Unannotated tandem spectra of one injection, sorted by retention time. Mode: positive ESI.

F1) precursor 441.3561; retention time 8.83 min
m_z <- c(438.3456, 438.5039, 439.3571, 439.5136, 441.3561)
i <- c(89, 131, 74, 55, 999)

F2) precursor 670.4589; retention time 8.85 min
m_z <- c(325.2018, 407.2056, 459.3225, 460.3264, 505.3351, 667.4481, 667.5118, 667.9487, 668.4538, 670.4600)
i <- c(9, 8, 33, 9, 8, 21, 23, 8, 21, 999)

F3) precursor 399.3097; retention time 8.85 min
m_z <- c(397.3282, 399.3098)
i <- c(326, 999)

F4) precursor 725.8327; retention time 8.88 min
m_z <- c(267.1208, 706.4866, 706.8182, 722.4789, 722.6075, 723.5082, 725.8353)
i <- c(37, 35, 36, 34, 28, 122, 999)

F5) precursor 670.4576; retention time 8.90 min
m_z <- c(233.0843, 365.1411, 459.3200, 460.3290, 667.4550, 667.5125, 667.9559, 668.4596, 668.9527, 670.4577)
i <- c(30, 44, 175, 30, 95, 54, 50, 61, 28, 999)

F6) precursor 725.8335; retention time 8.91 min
m_z <- c(117.0895, 389.2464, 438.2877, 505.3553, 706.1496, 706.4938, 722.4815, 723.3905, 723.5001, 725.8370)
i <- c(34, 29, 56, 36, 29, 31, 57, 56, 128, 999)

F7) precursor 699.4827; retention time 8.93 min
m_z <- c(226.9506, 349.1883, 409.2784, 447.2940, 459.3228, 696.4740, 697.4086, 697.4720, 697.9598, 699.4809)
i <- c(34, 20, 18, 27, 42, 29, 17, 57, 17, 999)

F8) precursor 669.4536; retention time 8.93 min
m_z <- c(365.1360, 459.3251, 666.2011, 666.4667, 667.4630, 667.9478, 669.4514)
i <- c(71, 77, 39, 83, 207, 80, 999)

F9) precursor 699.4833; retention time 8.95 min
m_z <- c(226.9525, 261.1130, 349.1826, 389.2563, 401.2273, 447.2969, 696.4705, 697.4725, 697.9603, 699.4810)
i <- c(20, 9, 18, 8, 9, 7, 9, 22, 11, 999)

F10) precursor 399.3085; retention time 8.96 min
m_z <- c(119.0851, 151.1095, 159.1166, 383.3160, 399.3098)
i <- c(30, 30, 44, 33, 999)

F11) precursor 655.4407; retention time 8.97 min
m_z <- c(305.1569, 337.1064, 338.1092, 339.1098, 652.0740, 652.4188, 652.7242, 652.9348, 653.4383, 655.4375)
i <- c(56, 222, 166, 65, 30, 73, 35, 50, 212, 999)

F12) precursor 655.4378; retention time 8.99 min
m_z <- c(305.1606, 311.2932, 337.1069, 338.1086, 339.1136, 632.4273, 632.9309, 652.4282, 653.4420, 655.4390)
i <- c(51, 58, 317, 294, 87, 63, 55, 104, 270, 999)

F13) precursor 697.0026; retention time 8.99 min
m_z <- c(117.0925, 175.1330, 447.2926, 505.3445, 506.3484, 563.3816, 621.4185, 693.4595, 694.4620, 695.4610)
i <- c(157, 164, 136, 417, 147, 127, 148, 999, 822, 414)

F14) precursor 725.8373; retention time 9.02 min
m_z <- c(351.2287, 409.2680, 445.2791, 467.8069, 563.3768, 679.4677, 722.4905, 723.3987, 723.4836, 725.8369)
i <- c(24, 24, 21, 19, 20, 26, 22, 33, 34, 999)

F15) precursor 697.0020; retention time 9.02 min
m_z <- c(117.0921, 233.1761, 331.2118, 389.2522, 447.2942, 505.3441, 621.4332, 693.4590, 694.4611, 695.4752)
i <- c(179, 208, 190, 252, 216, 247, 174, 999, 913, 426)

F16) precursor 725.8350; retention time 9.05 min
m_z <- c(380.2521, 389.2470, 429.2940, 447.2929, 496.3340, 679.4604, 706.4897, 722.4837, 723.5061, 725.8378)
i <- c(18, 21, 17, 17, 37, 31, 21, 21, 44, 999)

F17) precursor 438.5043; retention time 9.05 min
m_z <- c(205.1965, 233.1498, 287.2383, 300.8889, 438.5052)
i <- c(32, 35, 34, 36, 999)

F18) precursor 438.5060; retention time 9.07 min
m_z <- c(109.1030, 149.0947, 233.1525, 242.2829, 247.2093, 287.2392, 301.2173, 438.5048)
i <- c(27, 39, 22, 23, 25, 54, 25, 999)

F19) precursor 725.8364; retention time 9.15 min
m_z <- c(175.1325, 389.2508, 409.2713, 447.2982, 496.3366, 593.3281, 599.4255, 679.4670, 723.5199, 725.8376)
i <- c(18, 17, 25, 19, 22, 20, 20, 20, 36, 999)

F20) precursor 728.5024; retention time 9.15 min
m_z <- c(599.4313, 724.9713, 725.5021, 725.8371, 726.1708, 726.5065, 726.8395, 728.5023)
i <- c(19, 32, 690, 755, 505, 283, 83, 999)

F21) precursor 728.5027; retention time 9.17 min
m_z <- c(175.1329, 724.9716, 725.5006, 725.7421, 725.8361, 726.0137, 726.1704, 726.5061, 726.8378, 728.5018)
i <- c(10, 14, 347, 10, 418, 9, 289, 155, 47, 999)

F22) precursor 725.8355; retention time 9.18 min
m_z <- c(380.2497, 389.2517, 438.2975, 447.2919, 505.3362, 563.3774, 679.4586, 723.3887, 723.5023, 725.8364)
i <- c(28, 37, 30, 28, 28, 27, 25, 26, 38, 999)

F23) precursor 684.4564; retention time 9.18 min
m_z <- c(661.4466, 661.9566, 680.9482, 681.4486, 681.9519, 682.4545, 682.5283, 684.4578)
i <- c(57, 31, 148, 95, 31, 36, 36, 999)

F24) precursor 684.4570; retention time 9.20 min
m_z <- c(367.1452, 549.3888, 613.4465, 680.9465, 681.4468, 681.5280, 681.9456, 682.4450, 684.4548)
i <- c(34, 38, 37, 126, 204, 64, 57, 69, 999)

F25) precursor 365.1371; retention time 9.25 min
m_z <- c(90.9773, 158.9634, 161.0168, 226.9504, 365.1367)
i <- c(389, 262, 55, 71, 999)

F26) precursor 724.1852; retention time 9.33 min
m_z <- c(409.2710, 409.7697, 438.2833, 467.8125, 496.3315, 525.3538, 554.3806, 621.4310, 721.4855, 722.4769)
i <- c(627, 627, 623, 537, 548, 561, 593, 771, 999, 655)

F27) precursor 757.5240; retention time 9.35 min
m_z <- c(117.0905, 175.1317, 226.9531, 457.3127, 621.4171, 754.5084, 754.5635, 755.5173, 755.5583, 757.5233)
i <- c(10, 7, 7, 7, 8, 18, 9, 13, 24, 999)

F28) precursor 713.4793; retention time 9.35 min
m_z <- c(409.2682, 438.2894, 447.2941, 467.3105, 467.8131, 496.3364, 505.3282, 690.4772, 711.4920, 713.4782)
i <- c(59, 63, 38, 46, 37, 61, 60, 48, 37, 999)

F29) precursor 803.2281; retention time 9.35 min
m_z <- c(389.2532, 438.2920, 467.3087, 501.3438, 525.3511, 756.5120, 799.5866, 800.5463, 801.5344, 803.2258)
i <- c(17, 16, 22, 19, 20, 17, 25, 28, 36, 999)

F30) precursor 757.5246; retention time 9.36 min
m_z <- c(447.2920, 505.3325, 563.3771, 621.4201, 737.5103, 754.5001, 755.5621, 757.5237)
i <- c(9, 5, 7, 6, 5, 7, 13, 999)

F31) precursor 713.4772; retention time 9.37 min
m_z <- c(108.0856, 117.0910, 371.2390, 467.3060, 496.3300, 496.8356, 525.3503, 710.5215, 711.4830, 713.4785)
i <- c(48, 42, 57, 62, 64, 41, 65, 52, 41, 999)

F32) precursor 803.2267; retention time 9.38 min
m_z <- c(438.2892, 447.2962, 467.3158, 496.3370, 525.3529, 799.5898, 800.5988, 801.5424, 801.5969, 803.2264)
i <- c(36, 23, 33, 39, 27, 31, 27, 28, 36, 999)

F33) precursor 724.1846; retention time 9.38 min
m_z <- c(380.2482, 409.2673, 438.2909, 447.3016, 467.3048, 496.3293, 496.8332, 679.4628, 720.9822, 721.4943)
i <- c(714, 822, 609, 522, 741, 999, 633, 699, 501, 954)

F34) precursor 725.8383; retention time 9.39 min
m_z <- c(380.2426, 409.2719, 438.2921, 447.2926, 467.3102, 505.3381, 621.4241, 679.4609, 723.5125, 725.8370)
i <- c(10, 14, 14, 13, 17, 13, 14, 10, 11, 999)

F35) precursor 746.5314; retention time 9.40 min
m_z <- c(117.0903, 389.2532, 447.2925, 505.3311, 563.3759, 725.5003, 725.8382, 726.1682, 726.5032, 726.8459)
i <- c(177, 193, 235, 208, 154, 947, 999, 706, 324, 136)

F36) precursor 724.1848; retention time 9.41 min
m_z <- c(380.2515, 409.2695, 438.2888, 447.2961, 467.3114, 496.3331, 679.4654, 720.4827, 721.4969, 722.4981)
i <- c(609, 999, 914, 575, 842, 715, 695, 715, 976, 578)

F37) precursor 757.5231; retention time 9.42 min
m_z <- c(389.2522, 447.2943, 563.3763, 757.5234)
i <- c(6, 6, 6, 999)

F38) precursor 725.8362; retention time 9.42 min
m_z <- c(380.2451, 389.2506, 409.2673, 409.7717, 438.2871, 447.2968, 467.3085, 496.3316, 679.4632, 725.8359)
i <- c(12, 12, 11, 13, 19, 10, 14, 10, 13, 999)

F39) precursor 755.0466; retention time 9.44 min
m_z <- c(117.0902, 175.1311, 389.2515, 447.2930, 505.3377, 621.4213, 679.4655, 737.5026, 751.5209, 753.5415)
i <- c(511, 496, 743, 766, 999, 547, 588, 455, 836, 713)

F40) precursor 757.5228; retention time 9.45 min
m_z <- c(117.0914, 186.1264, 389.2500, 447.2952, 505.3379, 563.3793, 755.5696, 757.5229)
i <- c(6, 7, 6, 7, 6, 7, 6, 999)

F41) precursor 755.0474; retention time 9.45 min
m_z <- c(117.0881, 186.1245, 389.2534, 447.2981, 505.3340, 563.3763, 621.4216, 737.4976, 751.5234, 752.5237)
i <- c(576, 584, 635, 999, 830, 410, 721, 523, 877, 737)

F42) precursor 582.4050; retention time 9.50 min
m_z <- c(226.9549, 240.9218, 243.9429, 281.2471, 308.9041, 330.8868, 348.9011, 382.8351, 580.4077, 582.4066)
i <- c(84, 52, 64, 54, 53, 126, 74, 43, 113, 999)

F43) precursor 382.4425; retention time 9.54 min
m_z <- c(186.2272, 382.4428)
i <- c(37, 999)

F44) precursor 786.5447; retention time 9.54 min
m_z <- c(226.9506, 563.3757, 783.4767, 783.5432, 783.5988, 783.8857, 784.2158, 784.5464, 784.6041, 786.5441)
i <- c(11, 11, 10, 25, 21, 27, 30, 23, 17, 999)

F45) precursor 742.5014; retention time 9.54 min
m_z <- c(226.9523, 265.9625, 719.4856, 725.4999, 725.8384, 726.1716, 739.5123, 739.5736, 740.5684, 742.5002)
i <- c(46, 46, 43, 179, 108, 39, 50, 95, 66, 999)

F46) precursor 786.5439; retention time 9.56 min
m_z <- c(175.1338, 447.2945, 505.3346, 563.3792, 783.5485, 783.5927, 783.8771, 784.2136, 784.5480, 786.5450)
i <- c(8, 11, 8, 8, 13, 16, 11, 8, 8, 999)

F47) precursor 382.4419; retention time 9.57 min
m_z <- c(107.9679, 382.4431)
i <- c(43, 999)

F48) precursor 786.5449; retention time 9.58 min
m_z <- c(117.0907, 389.2527, 447.2940, 505.3351, 563.3739, 783.5376, 783.5955, 783.8757, 784.2123, 786.5444)
i <- c(5, 8, 10, 8, 7, 8, 8, 5, 7, 999)

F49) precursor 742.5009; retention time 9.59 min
m_z <- c(158.9624, 226.9522, 265.9612, 725.5010, 725.8367, 726.1638, 739.5698, 740.5143, 740.5859, 742.4963)
i <- c(62, 156, 60, 417, 252, 78, 294, 106, 134, 999)

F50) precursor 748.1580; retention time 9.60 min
m_z <- c(725.5024, 725.8364, 726.1702, 726.5061, 726.8397, 744.5135, 744.8450, 745.1825, 745.5139, 745.8502)
i <- c(809, 999, 636, 339, 171, 101, 180, 171, 159, 62)

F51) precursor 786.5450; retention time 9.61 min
m_z <- c(186.1248, 389.2546, 447.2935, 505.3365, 563.3810, 679.4677, 783.5385, 783.5929, 783.8851, 786.5443)
i <- c(6, 6, 6, 7, 6, 6, 6, 6, 5, 999)

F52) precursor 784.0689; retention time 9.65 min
m_z <- c(117.0906, 175.1330, 186.1248, 389.2519, 447.2938, 505.3353, 563.3793, 725.5002, 725.8371, 726.1666)
i <- c(842, 738, 581, 668, 999, 808, 652, 527, 578, 575)

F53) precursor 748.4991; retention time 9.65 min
m_z <- c(725.5010, 725.7760, 725.8370, 726.1709, 726.5065, 726.8417, 744.8438, 745.1849, 745.5223, 745.8574)
i <- c(774, 91, 999, 772, 326, 143, 143, 406, 226, 115)

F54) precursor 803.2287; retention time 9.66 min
m_z <- c(226.9534, 380.2494, 409.2694, 438.2831, 467.3072, 496.3377, 525.3507, 554.3727, 801.5548, 803.2277)
i <- c(20, 13, 11, 13, 18, 23, 15, 15, 14, 999)

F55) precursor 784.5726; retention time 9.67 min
m_z <- c(117.0918, 186.1246, 389.2524, 447.2946, 505.3322, 563.3727, 621.4244, 725.5021, 725.8372, 726.1695)
i <- c(999, 493, 521, 827, 914, 727, 738, 559, 808, 633)

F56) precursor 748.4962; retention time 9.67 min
m_z <- c(725.5029, 725.8356, 726.1715, 726.5069, 726.8383, 727.1746, 744.8450, 745.1807, 745.5128, 745.8552)
i <- c(978, 999, 716, 282, 125, 76, 303, 360, 202, 123)

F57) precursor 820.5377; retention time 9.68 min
m_z <- c(785.5455, 786.0433, 786.5460, 787.0472, 787.5477, 788.0497, 802.8929, 803.2274, 803.5613, 817.5715)
i <- c(109, 71, 931, 999, 618, 208, 248, 268, 146, 90)

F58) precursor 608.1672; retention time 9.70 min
m_z <- c(129.9874, 158.9647, 200.9536, 226.9500, 265.9654, 337.1098, 605.3974, 606.4288, 606.4748, 608.1646)
i <- c(223, 274, 203, 285, 203, 217, 242, 225, 157, 999)

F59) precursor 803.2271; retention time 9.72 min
m_z <- c(226.9524, 409.2699, 438.2881, 447.2906, 467.8081, 496.3405, 563.3839, 771.5189, 772.0208, 803.2267)
i <- c(17, 15, 19, 16, 14, 16, 14, 23, 19, 999)

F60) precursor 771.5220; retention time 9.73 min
m_z <- c(158.9653, 226.9511, 362.9272, 725.5040, 725.8379, 726.1743, 768.8734, 769.1888, 769.5353, 771.5218)
i <- c(52, 310, 64, 137, 133, 78, 47, 84, 58, 999)

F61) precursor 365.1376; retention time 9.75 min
m_z <- c(90.9767, 158.9646, 184.8886, 226.9498, 243.0950, 300.8845, 363.1789, 365.1372)
i <- c(811, 641, 167, 183, 65, 62, 46, 999)

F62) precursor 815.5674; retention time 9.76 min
m_z <- c(117.0902, 157.1062, 186.1258, 447.2961, 505.3327, 563.3735, 621.4158, 786.5385, 812.5510, 815.5665)
i <- c(6, 6, 8, 8, 6, 8, 6, 6, 8, 999)

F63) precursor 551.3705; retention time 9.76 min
m_z <- c(240.9174, 265.1382, 338.1060, 548.3838, 549.4147, 551.3729)
i <- c(43, 44, 34, 40, 42, 999)

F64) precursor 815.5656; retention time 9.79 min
m_z <- c(117.0896, 157.1038, 186.1261, 389.2529, 447.2946, 505.3371, 563.3794, 815.5660)
i <- c(7, 5, 5, 6, 7, 7, 9, 999)

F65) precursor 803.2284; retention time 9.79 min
m_z <- c(117.0921, 175.1333, 226.9525, 389.2545, 438.2883, 447.2956, 505.3343, 563.3816, 621.4203, 803.2274)
i <- c(21, 20, 20, 26, 21, 32, 24, 23, 21, 999)

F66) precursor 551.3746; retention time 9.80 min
m_z <- c(505.3406, 548.3414, 549.3439, 551.3743)
i <- c(17, 12, 12, 999)

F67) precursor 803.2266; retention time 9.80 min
m_z <- c(117.0899, 389.2516, 447.2939, 505.3376, 563.3785, 621.4236, 795.5482, 800.5410, 801.0419, 803.2280)
i <- c(28, 31, 37, 30, 24, 26, 29, 22, 28, 999)

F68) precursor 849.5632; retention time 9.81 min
m_z <- c(226.9498, 802.8986, 803.2275, 803.5588, 814.5705, 815.5665, 816.0684, 816.5697, 817.0714, 817.5756)
i <- c(38, 84, 58, 48, 45, 952, 999, 515, 187, 53)

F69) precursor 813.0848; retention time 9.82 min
m_z <- c(117.0912, 157.1038, 389.2526, 447.2942, 505.3331, 563.3779, 621.4249, 679.4642, 737.5040, 795.5501)
i <- c(653, 611, 839, 871, 939, 896, 999, 763, 746, 632)

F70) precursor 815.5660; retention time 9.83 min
m_z <- c(447.2942, 505.3365, 563.3764, 621.4226, 679.4664, 815.5668)
i <- c(7, 7, 7, 7, 5, 999)

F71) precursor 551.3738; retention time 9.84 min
m_z <- c(158.9651, 226.9498, 240.9191, 390.8596, 447.2898, 549.3690, 551.3735)
i <- c(15, 12, 14, 10, 12, 10, 999)

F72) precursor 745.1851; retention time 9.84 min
m_z <- c(226.9526, 265.9624, 725.5039, 725.8376, 726.1709, 726.5016, 726.8405, 741.5854, 742.5892, 745.1849)
i <- c(59, 42, 587, 570, 367, 119, 57, 92, 88, 999)

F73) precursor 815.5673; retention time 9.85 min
m_z <- c(389.2519, 447.2914, 505.3362, 563.3783, 621.4244, 679.4619, 737.5061, 815.5662)
i <- c(5, 7, 8, 8, 6, 6, 5, 999)

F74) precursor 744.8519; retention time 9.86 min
m_z <- c(226.9530, 265.9628, 725.5009, 725.7596, 725.8349, 726.1702, 726.5041, 741.5916, 742.5881, 744.8512)
i <- c(69, 44, 424, 46, 485, 291, 136, 136, 61, 999)

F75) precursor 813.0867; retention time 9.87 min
m_z <- c(117.0901, 186.1260, 389.2517, 447.2917, 505.3361, 563.3809, 621.4238, 622.4196, 679.4655, 795.5455)
i <- c(398, 540, 943, 951, 841, 660, 999, 391, 502, 411)

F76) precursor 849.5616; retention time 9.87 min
m_z <- c(226.9527, 802.8955, 803.2226, 803.5666, 803.8859, 815.5676, 816.0681, 816.5722, 817.0659, 817.5739)
i <- c(38, 69, 87, 81, 33, 999, 908, 492, 180, 61)

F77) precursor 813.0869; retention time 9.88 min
m_z <- c(117.0918, 157.1047, 158.9617, 226.9507, 389.2502, 447.2966, 505.3355, 563.3773, 621.4178, 679.4611)
i <- c(603, 566, 404, 449, 712, 985, 623, 999, 794, 806)

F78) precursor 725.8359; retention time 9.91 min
m_z <- c(117.0915, 226.9517, 409.2724, 438.2882, 447.3035, 467.3095, 496.3291, 525.3518, 679.4694, 725.8365)
i <- c(8, 22, 12, 13, 9, 12, 14, 10, 11, 999)

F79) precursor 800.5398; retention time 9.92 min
m_z <- c(226.9522, 409.2694, 467.8097, 496.3374, 505.3369, 525.3530, 583.4007, 795.5466, 797.5471, 800.5429)
i <- c(106, 68, 69, 84, 64, 95, 58, 65, 81, 999)

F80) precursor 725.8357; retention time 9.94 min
m_z <- c(216.9212, 320.8609, 409.2675, 438.7932, 447.2908, 467.3091, 467.8113, 583.3896, 679.4592, 725.8362)
i <- c(8, 12, 16, 11, 14, 10, 9, 10, 13, 999)

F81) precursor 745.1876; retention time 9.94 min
m_z <- c(226.9492, 467.3135, 554.3777, 725.5017, 725.8359, 726.1689, 726.5027, 741.5921, 742.5975, 745.1838)
i <- c(30, 14, 15, 103, 133, 81, 30, 23, 23, 999)

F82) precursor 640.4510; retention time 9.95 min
m_z <- c(158.9636, 337.1071, 458.8398, 636.9348, 637.1913, 637.4392, 637.6816, 637.9441, 638.4619, 640.4489)
i <- c(49, 78, 42, 66, 49, 172, 62, 58, 72, 999)

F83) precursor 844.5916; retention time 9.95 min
m_z <- c(226.9520, 802.8907, 803.2297, 815.5668, 841.5847, 841.9223, 842.2578, 842.5906, 842.9138, 844.5870)
i <- c(23, 18, 22, 21, 64, 94, 54, 46, 17, 999)

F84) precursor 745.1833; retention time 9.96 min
m_z <- c(226.9507, 438.2900, 725.5018, 725.7435, 725.8359, 726.1713, 726.5009, 726.8373, 741.5936, 745.1846)
i <- c(40, 21, 123, 17, 122, 70, 43, 23, 22, 999)

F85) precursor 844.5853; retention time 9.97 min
m_z <- c(563.3775, 679.4675, 802.8879, 803.2240, 803.5621, 841.5840, 841.9203, 842.2579, 842.5975, 844.5867)
i <- c(10, 11, 10, 13, 11, 38, 50, 40, 25, 999)

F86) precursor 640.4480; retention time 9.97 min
m_z <- c(158.9617, 226.9516, 337.1089, 390.8575, 430.8470, 636.9370, 637.1923, 637.4312, 638.4444, 640.4496)
i <- c(106, 84, 63, 61, 57, 49, 172, 112, 62, 999)

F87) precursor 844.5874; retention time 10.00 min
m_z <- c(186.1244, 389.2528, 505.3367, 563.3761, 621.4238, 841.5866, 841.9180, 842.2568, 842.5876, 844.5872)
i <- c(6, 7, 8, 10, 6, 14, 22, 15, 12, 999)

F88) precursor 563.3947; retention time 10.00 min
m_z <- c(90.9764, 158.9639, 226.9521, 227.9573, 294.9404, 380.2422, 389.2511, 409.2682, 447.2997, 561.4141)
i <- c(207, 732, 999, 50, 55, 82, 65, 61, 55, 196)

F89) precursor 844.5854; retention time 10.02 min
m_z <- c(447.2932, 505.3370, 563.3805, 621.4187, 679.4622, 841.5864, 841.9202, 842.2560, 842.5854, 844.5873)
i <- c(8, 7, 6, 5, 6, 14, 14, 10, 7, 999)

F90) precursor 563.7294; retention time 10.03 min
m_z <- c(90.9771, 117.0911, 158.9646, 226.9522, 389.2495, 409.2714, 409.7708, 438.2889, 447.2928, 561.4081)
i <- c(237, 59, 649, 999, 80, 58, 68, 93, 76, 131)

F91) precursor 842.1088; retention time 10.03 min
m_z <- c(175.1321, 186.1236, 226.9521, 430.9140, 447.2937, 505.3427, 563.3759, 621.4224, 679.4717, 737.5089)
i <- c(251, 220, 999, 378, 336, 207, 363, 295, 223, 273)

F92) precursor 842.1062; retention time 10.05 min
m_z <- c(157.1037, 226.9502, 362.9267, 430.9162, 447.2986, 505.3352, 563.3770, 621.4192, 679.4630, 737.5084)
i <- c(288, 999, 468, 558, 352, 368, 449, 323, 620, 323)

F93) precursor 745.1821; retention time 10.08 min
m_z <- c(226.9514, 409.2697, 467.3081, 496.3308, 525.3538, 725.5002, 725.8359, 726.1691, 737.5030, 745.1837)
i <- c(11, 14, 14, 16, 13, 20, 27, 12, 9, 999)

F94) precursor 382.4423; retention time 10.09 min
m_z <- c(90.9773, 158.9628, 382.4420)
i <- c(49, 79, 999)

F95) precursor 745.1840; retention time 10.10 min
m_z <- c(226.9501, 409.2714, 438.2889, 447.2991, 467.3097, 505.3363, 725.4981, 725.8374, 726.1693, 745.1834)
i <- c(10, 12, 16, 12, 12, 10, 15, 13, 14, 999)

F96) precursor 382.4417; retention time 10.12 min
m_z <- c(184.8848, 382.4422)
i <- c(35, 999)

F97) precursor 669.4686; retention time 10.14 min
m_z <- c(90.9749, 158.9654, 226.9509, 265.9633, 665.9602, 666.2100, 666.4585, 666.7100, 666.9644, 669.4702)
i <- c(61, 152, 308, 75, 135, 255, 327, 150, 103, 999)

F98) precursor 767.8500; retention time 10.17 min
m_z <- c(158.9645, 226.9526, 362.9276, 744.8509, 745.1837, 745.5180, 745.8529, 746.1866, 746.5195, 765.5302)
i <- c(57, 407, 89, 924, 999, 708, 356, 150, 53, 48)

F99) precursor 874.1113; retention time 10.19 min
m_z <- c(117.0904, 175.1317, 226.9525, 265.9650, 362.9261, 563.3714, 844.5927, 845.0883, 872.5986, 874.1086)
i <- c(10, 8, 29, 8, 9, 10, 14, 13, 56, 999)

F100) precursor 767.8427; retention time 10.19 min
m_z <- c(226.9526, 362.9295, 430.9106, 744.8503, 745.1837, 745.5197, 745.8492, 746.1876, 746.5250, 764.8663)
i <- c(300, 50, 47, 997, 999, 625, 362, 135, 62, 50)

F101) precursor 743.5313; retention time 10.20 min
m_z <- c(226.9520, 380.2444, 409.2697, 438.2899, 447.2946, 467.3102, 467.8107, 496.3374, 496.8332, 740.5019)
i <- c(533, 612, 879, 785, 657, 999, 505, 721, 527, 501)

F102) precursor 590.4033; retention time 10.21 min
m_z <- c(380.2422, 447.3018, 505.3413, 587.5490, 588.5494, 590.4028)
i <- c(5, 6, 6, 12, 5, 999)

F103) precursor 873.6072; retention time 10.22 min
m_z <- c(175.1335, 186.1239, 226.9514, 389.2503, 447.2952, 505.3359, 563.3799, 621.4219, 679.4631, 873.6088)
i <- c(5, 6, 13, 5, 7, 8, 9, 7, 9, 999)

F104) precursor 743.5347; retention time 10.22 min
m_z <- c(117.0913, 226.9521, 265.9639, 409.2725, 409.7672, 467.3105, 496.3305, 525.3574, 679.4606, 737.5012)
i <- c(479, 960, 919, 559, 542, 629, 999, 757, 547, 625)

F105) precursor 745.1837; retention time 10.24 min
m_z <- c(226.9527, 380.2539, 409.2703, 438.2923, 467.3104, 496.3340, 525.3552, 554.3708, 679.4642, 745.1833)
i <- c(9, 7, 9, 12, 10, 11, 8, 7, 8, 999)

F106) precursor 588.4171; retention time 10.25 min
m_z <- c(117.0908, 158.9653, 313.1983, 380.2458, 389.2518, 409.2762, 438.2927, 447.2934, 505.3328, 563.3741)
i <- c(464, 841, 538, 457, 879, 415, 412, 999, 415, 644)

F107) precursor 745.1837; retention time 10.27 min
m_z <- c(226.9505, 409.2712, 438.2909, 447.2963, 467.3103, 496.3356, 525.3518, 621.4167, 679.4644, 745.1835)
i <- c(7, 8, 11, 8, 15, 7, 7, 7, 7, 999)

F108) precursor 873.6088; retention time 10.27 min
m_z <- c(117.0908, 226.9518, 389.2504, 447.2936, 505.3395, 563.3790, 621.4203, 679.4641, 737.5009, 873.6078)
i <- c(6, 12, 5, 5, 7, 6, 7, 7, 7, 999)

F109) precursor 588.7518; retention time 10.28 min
m_z <- c(158.9630, 216.9226, 313.1977, 389.2474, 438.2878, 447.2991, 467.3079, 505.3378, 563.3789, 585.4299)
i <- c(588, 639, 550, 936, 449, 522, 604, 705, 999, 579)

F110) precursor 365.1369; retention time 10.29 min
m_z <- c(90.9759, 158.9640, 161.0193, 184.8889, 226.9538, 243.0983, 363.2159, 365.1360)
i <- c(999, 692, 45, 41, 222, 113, 43, 830)

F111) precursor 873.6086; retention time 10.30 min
m_z <- c(226.9527, 447.2964, 505.3347, 563.3776, 621.4144, 679.4600, 873.6084)
i <- c(10, 7, 7, 7, 6, 6, 999)

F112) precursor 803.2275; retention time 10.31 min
m_z <- c(226.9524, 496.3314, 737.5067, 744.8471, 745.1854, 745.5185, 745.8444, 801.5573, 801.6074, 803.2282)
i <- c(60, 20, 14, 59, 91, 73, 26, 23, 25, 999)

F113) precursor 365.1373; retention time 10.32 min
m_z <- c(90.9762, 158.9642, 161.0175, 226.9532, 365.1377)
i <- c(999, 744, 70, 292, 798)

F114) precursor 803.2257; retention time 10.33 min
m_z <- c(158.9629, 226.9515, 362.9256, 744.8502, 745.1837, 745.5179, 745.8583, 801.5623, 801.6141, 803.2266)
i <- c(18, 52, 24, 63, 70, 66, 23, 20, 29, 999)

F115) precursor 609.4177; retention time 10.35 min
m_z <- c(90.9769, 129.9870, 158.9632, 226.9502, 265.9598, 590.0637, 590.4048, 590.7361, 606.5547, 609.4163)
i <- c(61, 69, 68, 92, 60, 198, 225, 90, 61, 999)

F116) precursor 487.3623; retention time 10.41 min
m_z <- c(90.9764, 129.9870, 158.9636, 216.9230, 217.0838, 226.9505, 337.1083, 485.3431, 487.3604)
i <- c(108, 42, 124, 60, 23, 105, 23, 75, 999)

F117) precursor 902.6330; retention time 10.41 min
m_z <- c(226.9523, 362.9281, 430.9121, 621.4254, 874.1177, 880.6149, 899.6237, 900.2940, 900.6229, 902.6281)
i <- c(68, 26, 30, 13, 20, 22, 15, 12, 21, 999)

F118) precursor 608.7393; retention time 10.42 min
m_z <- c(90.9764, 129.9879, 158.9634, 197.9740, 226.9501, 265.9623, 337.1101, 447.2937, 505.3367, 608.7449)
i <- c(55, 152, 148, 61, 167, 180, 76, 62, 80, 999)

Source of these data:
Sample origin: Homo sapiens
MS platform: impact
Study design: Fecal metabolomics of children and adolescents with type 1 diabetes compared with healthy controls. Stool extracts were analysed by untargeted LC-MS/MS, with solvent, resuspension and no-injection blanks and standard mixes as controls.
Method: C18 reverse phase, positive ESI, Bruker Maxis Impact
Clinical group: type 1 diabetes
Extract: methanol-water (1:1)
Material: feces
Project: SEED Grants - - Fecal
Keywords: GNPS, SEED Grants, Metabolomics, Fecal
